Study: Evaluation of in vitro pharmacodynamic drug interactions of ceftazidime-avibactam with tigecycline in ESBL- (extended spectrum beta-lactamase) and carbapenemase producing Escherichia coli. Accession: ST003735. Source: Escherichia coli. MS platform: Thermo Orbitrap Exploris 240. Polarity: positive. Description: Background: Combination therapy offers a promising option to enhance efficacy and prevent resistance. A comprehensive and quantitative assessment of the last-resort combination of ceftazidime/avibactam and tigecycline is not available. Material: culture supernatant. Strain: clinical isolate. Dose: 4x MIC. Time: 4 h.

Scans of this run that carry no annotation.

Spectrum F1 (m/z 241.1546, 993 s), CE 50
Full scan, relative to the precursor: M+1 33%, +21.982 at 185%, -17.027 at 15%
peaks = {70.0653: 849, 72.0808: 999, 82.0653: 900, 86.0964: 719}

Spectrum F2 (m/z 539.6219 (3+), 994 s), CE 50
peaks = {201.8069: 234, 221.0389: 267, 228.3394: 228, 228.4050: 999, 228.4544: 405, 262.7784: 235, 1448.7139: 272}

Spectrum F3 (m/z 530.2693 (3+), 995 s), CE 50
peaks = {196.6007: 142, 228.4168: 999, 300.3419: 143, 383.2816: 131, 1167.2231: 158}

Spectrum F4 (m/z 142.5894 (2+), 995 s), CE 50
peaks = {53.8839: 72, 58.7993: 73, 70.0653: 134, 72.0804: 112, 76.4172: 72, 84.0807: 222, 97.4583: 78, 98.0973: 77, 98.9561: 81, 106.6748: 74, 110.0713: 634, 228.4000: 729, 228.4325: 999}

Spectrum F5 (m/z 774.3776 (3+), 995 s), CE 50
peaks = {228.4172: 999, 298.8720: 150, 320.0130: 144, 753.0397: 350, 757.2661: 180}

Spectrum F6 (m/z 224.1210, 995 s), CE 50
peaks = {50.9876: 607, 53.3115: 689, 84.0808: 999, 133.6800: 569}

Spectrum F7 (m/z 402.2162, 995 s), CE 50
peaks = {70.0652: 371, 79.3513: 156, 84.0806: 999, 105.3424: 153, 129.1023: 536, 228.4238: 897}

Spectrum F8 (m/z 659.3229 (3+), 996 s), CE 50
peaks = {201.8758: 245, 207.5073: 227, 211.6985: 227, 228.4015: 953, 228.4333: 999, 261.5154: 202, 305.2749: 238, 393.4214: 230, 467.8499: 279, 511.7217: 288, 574.6080: 249, 911.4480: 410, 911.9434: 300}

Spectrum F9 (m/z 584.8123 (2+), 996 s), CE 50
peaks = {128.0681: 188, 152.4584: 147, 228.3692: 238, 228.4173: 999, 228.4849: 185, 333.6495: 179, 579.3120: 197, 637.1210: 204, 741.6411: 164, 977.9193: 190, 1139.7615: 185}

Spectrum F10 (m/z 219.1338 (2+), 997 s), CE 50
peaks = {60.0444: 773, 72.0809: 525, 74.0600: 999, 84.0806: 212, 85.0845: 186, 86.0966: 660, 95.2632: 199, 130.7917: 179, 132.1026: 227, 139.0885: 155, 158.8079: 150, 228.4271: 369, 242.6551: 176, 352.5553: 166, 402.6805: 187}

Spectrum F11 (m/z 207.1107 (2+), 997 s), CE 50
peaks = {52.4473: 135, 53.8848: 101, 56.1182: 124, 56.8118: 122, 63.8359: 110, 84.0445: 432, 84.0808: 456, 102.0549: 148, 110.0713: 999, 130.0497: 175, 166.2328: 114, 221.1395: 128, 228.4078: 264, 383.0832: 108}

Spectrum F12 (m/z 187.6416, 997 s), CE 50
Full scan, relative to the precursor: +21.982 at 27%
peaks = {42.5037: 277, 70.0652: 723, 80.7717: 290, 84.0809: 999, 154.8058: 266}

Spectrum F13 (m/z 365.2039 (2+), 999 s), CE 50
peaks = {82.9738: 486, 84.0806: 866, 112.6992: 367, 155.5459: 430, 161.6612: 412, 228.4238: 999, 295.1024: 593, 431.5544: 476, 686.9099: 403}

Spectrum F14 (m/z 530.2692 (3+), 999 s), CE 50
peaks = {222.4105: 290, 228.4014: 858, 228.4335: 999, 232.1096: 291, 324.4194: 278, 932.7955: 302}

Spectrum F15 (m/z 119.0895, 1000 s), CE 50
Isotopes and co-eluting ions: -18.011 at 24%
peaks = {59.5833: 599, 73.0841: 999, 102.6260: 761}

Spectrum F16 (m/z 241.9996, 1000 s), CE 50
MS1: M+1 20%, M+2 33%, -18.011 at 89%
peaks = {56.0457: 277, 69.0699: 303, 84.0809: 982, 85.0401: 368, 86.0964: 747, 112.0760: 358, 113.1071: 480, 139.9032: 267, 141.1025: 445, 197.1652: 402, 225.1603: 999}

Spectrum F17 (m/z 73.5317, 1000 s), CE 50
peaks = {43.4004: 129, 52.9375: 104, 56.0495: 999, 56.0577: 439, 57.0335: 393}

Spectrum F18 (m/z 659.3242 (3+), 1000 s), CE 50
peaks = {228.4230: 999, 303.6867: 415, 313.3440: 428, 340.6624: 396, 467.2047: 414, 530.8276: 392, 911.9617: 656, 929.5870: 524, 1930.9485: 502}

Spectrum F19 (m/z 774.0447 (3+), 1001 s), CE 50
peaks = {213.8678: 359, 228.3225: 448, 228.3910: 999, 228.4375: 435, 228.4547: 968, 228.5142: 300}

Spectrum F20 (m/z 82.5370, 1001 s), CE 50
peaks = {47.9828: 841, 50.4511: 943, 58.2714: 999}

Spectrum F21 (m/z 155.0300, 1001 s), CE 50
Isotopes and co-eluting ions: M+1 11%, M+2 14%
peaks = {71.9934: 370, 84.0808: 853, 86.0088: 854, 86.0966: 999, 132.0147: 595}

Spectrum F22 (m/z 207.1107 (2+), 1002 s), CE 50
peaks = {51.0920: 145, 84.0445: 441, 84.0807: 291, 98.7491: 137, 102.9267: 139, 110.0713: 999, 152.9539: 161, 228.3990: 277, 228.4299: 678}

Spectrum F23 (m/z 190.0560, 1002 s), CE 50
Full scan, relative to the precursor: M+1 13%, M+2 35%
peaks = {97.0138: 999, 115.0243: 769, 125.0089: 598, 143.0189: 933, 190.0564: 813}

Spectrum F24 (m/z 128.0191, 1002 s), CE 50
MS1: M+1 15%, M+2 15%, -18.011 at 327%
peaks = {56.0493: 45, 84.0443: 169, 84.0807: 999}

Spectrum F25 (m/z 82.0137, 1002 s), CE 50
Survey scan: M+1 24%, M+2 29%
peaks = {59.9153: 881, 66.0061: 999}

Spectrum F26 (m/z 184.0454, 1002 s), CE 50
peaks = {70.0652: 999, 75.0683: 149, 78.9658: 161, 145.8317: 152}

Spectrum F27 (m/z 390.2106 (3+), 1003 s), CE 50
peaks = {228.3992: 665, 228.4320: 999, 292.6566: 88}

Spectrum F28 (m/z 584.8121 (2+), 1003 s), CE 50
peaks = {151.2435: 177, 206.6024: 187, 228.4183: 999, 584.8130: 314, 833.4149: 208}

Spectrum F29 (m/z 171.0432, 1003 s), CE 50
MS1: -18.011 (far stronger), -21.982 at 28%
peaks = {46.0652: 999, 72.0441: 985, 75.9242: 833, 94.9807: 778, 130.0166: 746}

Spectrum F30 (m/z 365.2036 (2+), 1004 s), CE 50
peaks = {84.0809: 762, 127.0863: 331, 149.8766: 346, 228.4051: 999, 228.4357: 632, 280.9895: 409, 447.2305: 417, 669.0099: 326}

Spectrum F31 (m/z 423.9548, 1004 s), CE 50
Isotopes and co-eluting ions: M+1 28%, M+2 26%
peaks = {59.2211: 101, 61.7399: 95, 164.1036: 93, 177.0397: 89, 228.4231: 999, 396.7583: 99}

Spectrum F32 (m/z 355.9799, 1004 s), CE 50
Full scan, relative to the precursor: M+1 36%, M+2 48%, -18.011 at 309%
peaks = {50.1828: 139, 60.9082: 145, 85.2689: 144, 96.2260: 124, 98.1044: 121, 113.6484: 131, 145.8379: 142, 179.4267: 141, 228.4111: 999}

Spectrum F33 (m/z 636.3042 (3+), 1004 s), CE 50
peaks = {228.4053: 999, 228.4362: 454, 279.3966: 242, 420.4823: 180, 963.0602: 202, 1006.3490: 238, 1019.2177: 208, 1528.7557: 226}

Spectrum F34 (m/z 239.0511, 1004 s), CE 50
peaks = {53.6334: 299, 54.8808: 310, 98.0607: 321, 124.0247: 405, 170.0293: 650, 228.4142: 999}

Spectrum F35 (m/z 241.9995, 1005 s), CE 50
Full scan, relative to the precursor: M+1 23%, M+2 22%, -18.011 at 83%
peaks = {84.0809: 999, 86.0959: 569, 112.0765: 332, 113.1068: 265, 141.1028: 463, 218.9856: 326, 225.1606: 949}

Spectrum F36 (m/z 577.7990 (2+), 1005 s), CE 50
peaks = {145.7386: 86, 148.5954: 72, 175.9947: 80, 228.4173: 999, 248.6454: 87, 556.1292: 88}

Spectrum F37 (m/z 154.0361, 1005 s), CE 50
peaks = {43.4823: 322, 108.0812: 999, 136.0760: 325}

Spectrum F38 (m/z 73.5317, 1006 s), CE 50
peaks = {56.0495: 999, 56.0576: 278, 57.0333: 484}

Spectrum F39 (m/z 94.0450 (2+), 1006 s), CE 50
peaks = {49.7599: 35, 53.0186: 50, 59.5209: 57, 62.0237: 631, 62.5245: 63, 71.0290: 999, 71.5299: 114, 73.5319: 171, 82.0139: 51, 82.5370: 189, 83.0380: 58, 83.6312: 35, 94.0454: 36, 98.7586: 31, 113.1178: 31}

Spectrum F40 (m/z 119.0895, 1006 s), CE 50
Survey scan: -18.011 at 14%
peaks = {56.8099: 646, 73.0843: 999, 83.6008: 561, 86.5705: 668, 91.0548: 655, 93.5555: 709, 97.5833: 676}

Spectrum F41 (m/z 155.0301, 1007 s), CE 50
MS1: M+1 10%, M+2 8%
peaks = {48.0228: 465, 84.0803: 680, 86.0089: 577, 86.0964: 999}

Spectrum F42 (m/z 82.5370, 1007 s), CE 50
peaks = {41.0107: 994, 56.9791: 999, 57.9159: 944}

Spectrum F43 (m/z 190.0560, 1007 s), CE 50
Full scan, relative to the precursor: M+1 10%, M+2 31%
peaks = {55.7386: 661, 65.9034: 638, 80.5706: 595, 91.3717: 631, 97.0136: 999, 162.0626: 984}

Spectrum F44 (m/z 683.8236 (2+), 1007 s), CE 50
peaks = {143.9939: 480, 228.3674: 917, 228.3864: 808, 228.3967: 996, 228.4368: 965, 228.4451: 999, 746.7305: 545}

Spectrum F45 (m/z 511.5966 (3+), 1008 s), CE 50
peaks = {155.1680: 211, 162.9714: 233, 228.4142: 999, 231.2680: 222, 270.1880: 232, 319.9510: 224, 329.6664: 227, 406.8987: 229, 639.0972: 220, 680.5151: 220, 1063.5387: 261}

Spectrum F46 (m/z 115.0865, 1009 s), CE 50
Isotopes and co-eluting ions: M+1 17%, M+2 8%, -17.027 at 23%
peaks = {70.0651: 999, 97.0768: 32, 100.9033: 31, 115.0870: 95}

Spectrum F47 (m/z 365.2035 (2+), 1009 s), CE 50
peaks = {84.0805: 212, 108.0624: 145, 122.1384: 136, 144.7991: 134, 161.0111: 125, 228.4173: 999, 334.2447: 169}

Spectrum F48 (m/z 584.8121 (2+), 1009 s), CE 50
peaks = {128.9328: 209, 228.4253: 999, 497.0186: 280, 584.8159: 470, 853.2264: 260, 974.7869: 237, 1083.9293: 233}

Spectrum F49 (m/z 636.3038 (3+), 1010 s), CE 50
peaks = {172.1639: 264, 228.4032: 999, 228.4348: 741, 270.8027: 257, 284.8896: 270, 321.7779: 253, 1056.0563: 346}

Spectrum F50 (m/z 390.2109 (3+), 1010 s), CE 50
peaks = {137.2751: 248, 181.2934: 277, 215.6050: 244, 228.4067: 999, 228.4371: 604, 318.8817: 239, 325.8299: 273, 510.4695: 250}

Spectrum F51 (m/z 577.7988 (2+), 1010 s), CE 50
peaks = {127.0867: 810, 129.1026: 708, 228.4079: 999}

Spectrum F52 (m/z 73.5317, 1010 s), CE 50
peaks = {41.9041: 69, 56.0494: 999, 56.0576: 339, 57.0336: 335}

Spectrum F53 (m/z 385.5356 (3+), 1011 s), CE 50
peaks = {129.1016: 102, 148.8895: 77, 209.1317: 78, 228.4173: 999, 402.0280: 74}

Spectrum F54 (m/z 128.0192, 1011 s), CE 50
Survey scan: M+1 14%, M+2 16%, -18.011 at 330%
peaks = {55.0541: 210, 82.0650: 999, 87.9763: 77, 100.0757: 97}

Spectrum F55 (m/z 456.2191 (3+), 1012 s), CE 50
peaks = {201.3158: 130, 228.3969: 227, 228.4284: 999, 1323.6653: 124}

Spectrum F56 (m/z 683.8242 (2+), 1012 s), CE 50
peaks = {143.0822: 169, 215.0045: 158, 228.4174: 999, 442.8480: 153, 485.7466: 290, 573.2817: 247, 600.4088: 182, 840.6678: 165}

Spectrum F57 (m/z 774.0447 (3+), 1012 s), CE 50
peaks = {163.5270: 309, 196.7827: 277, 228.4272: 999, 752.7156: 378, 1042.0946: 295, 1165.6533: 305, 1554.3694: 332}

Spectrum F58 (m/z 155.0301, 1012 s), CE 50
peaks = {84.0807: 315, 86.0965: 999, 102.8653: 299}

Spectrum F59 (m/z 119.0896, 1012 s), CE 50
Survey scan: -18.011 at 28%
peaks = {41.6329: 605, 44.1352: 545, 52.5214: 551, 66.7826: 581, 72.0812: 613, 73.0840: 999, 77.8614: 641}

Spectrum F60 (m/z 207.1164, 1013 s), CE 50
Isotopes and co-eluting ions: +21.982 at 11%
peaks = {53.0827: 438, 84.0456: 329, 106.9799: 330, 110.0716: 999, 156.0768: 406}

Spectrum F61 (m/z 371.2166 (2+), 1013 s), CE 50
peaks = {84.0808: 378, 86.2486: 122, 110.0716: 279, 117.8562: 139, 228.4109: 999, 251.4301: 132, 582.8153: 140, 668.8409: 140}

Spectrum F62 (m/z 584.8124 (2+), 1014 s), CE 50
peaks = {129.1030: 213, 203.2045: 158, 228.4069: 999, 228.4388: 375, 269.6491: 179, 584.8144: 356, 1015.2101: 155}

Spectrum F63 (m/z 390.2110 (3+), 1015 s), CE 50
peaks = {128.6414: 162, 129.1031: 170, 228.4091: 999, 228.4404: 302, 267.3830: 139, 327.2156: 137, 930.4894: 162, 1157.6078: 159}

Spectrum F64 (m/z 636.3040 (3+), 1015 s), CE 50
peaks = {178.0477: 286, 181.3836: 322, 207.0374: 259, 217.4932: 283, 223.7833: 314, 228.4003: 716, 228.4326: 999, 767.8956: 312, 1779.5964: 337}

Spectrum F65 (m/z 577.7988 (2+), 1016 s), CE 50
peaks = {127.0867: 234, 169.2243: 129, 172.3810: 111, 193.2691: 113, 222.7112: 113, 228.3975: 406, 228.4297: 999, 259.7051: 152, 346.5875: 118}

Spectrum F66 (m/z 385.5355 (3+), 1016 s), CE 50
peaks = {123.0073: 149, 228.4185: 999, 240.4755: 145, 1152.5498: 165}

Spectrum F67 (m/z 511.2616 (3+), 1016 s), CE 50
peaks = {228.4017: 999, 228.4339: 938, 1429.0400: 281}

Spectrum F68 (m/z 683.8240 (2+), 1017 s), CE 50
peaks = {143.1181: 124, 216.8149: 142, 223.2369: 116, 227.1989: 123, 228.4086: 999, 228.4396: 191, 359.2840: 123, 362.1805: 131, 485.7460: 245, 517.7508: 151, 546.1665: 129, 573.2871: 192}

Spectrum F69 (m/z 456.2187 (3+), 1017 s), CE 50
peaks = {160.0663: 126, 165.7865: 148, 202.6740: 136, 228.4181: 999, 267.1812: 135}

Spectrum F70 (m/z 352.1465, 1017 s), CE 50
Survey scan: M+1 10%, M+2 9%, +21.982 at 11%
peaks = {71.2968: 136, 121.1060: 168, 195.1100: 162, 228.4223: 999, 234.3904: 170, 333.8167: 171}

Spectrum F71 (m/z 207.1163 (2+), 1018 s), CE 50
peaks = {56.0494: 239, 70.0653: 462, 74.0601: 359, 79.6762: 263, 92.7315: 203, 95.5746: 243, 110.0708: 999, 143.2535: 195, 228.4040: 762, 228.4347: 483, 319.9665: 240}

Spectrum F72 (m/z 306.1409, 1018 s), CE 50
peaks = {51.9438: 91, 90.9796: 95, 116.1027: 122, 123.0406: 186, 129.0960: 91, 150.0517: 158, 152.0670: 718, 155.0656: 111, 169.0956: 147, 178.0589: 999, 180.0622: 270, 212.8475: 112, 226.8325: 99, 233.1257: 181, 235.1404: 120, 262.1511: 165, 263.1381: 106, 280.1602: 498}

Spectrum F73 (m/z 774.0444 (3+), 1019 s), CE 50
peaks = {196.6897: 93, 200.8401: 120, 206.8265: 97, 228.4082: 999, 228.4389: 226, 263.6664: 107, 512.0671: 111, 594.0059: 115, 752.6980: 120, 753.0551: 170}

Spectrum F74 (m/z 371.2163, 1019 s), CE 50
peaks = {84.0809: 999, 110.0713: 543, 129.1022: 332, 170.1865: 290}
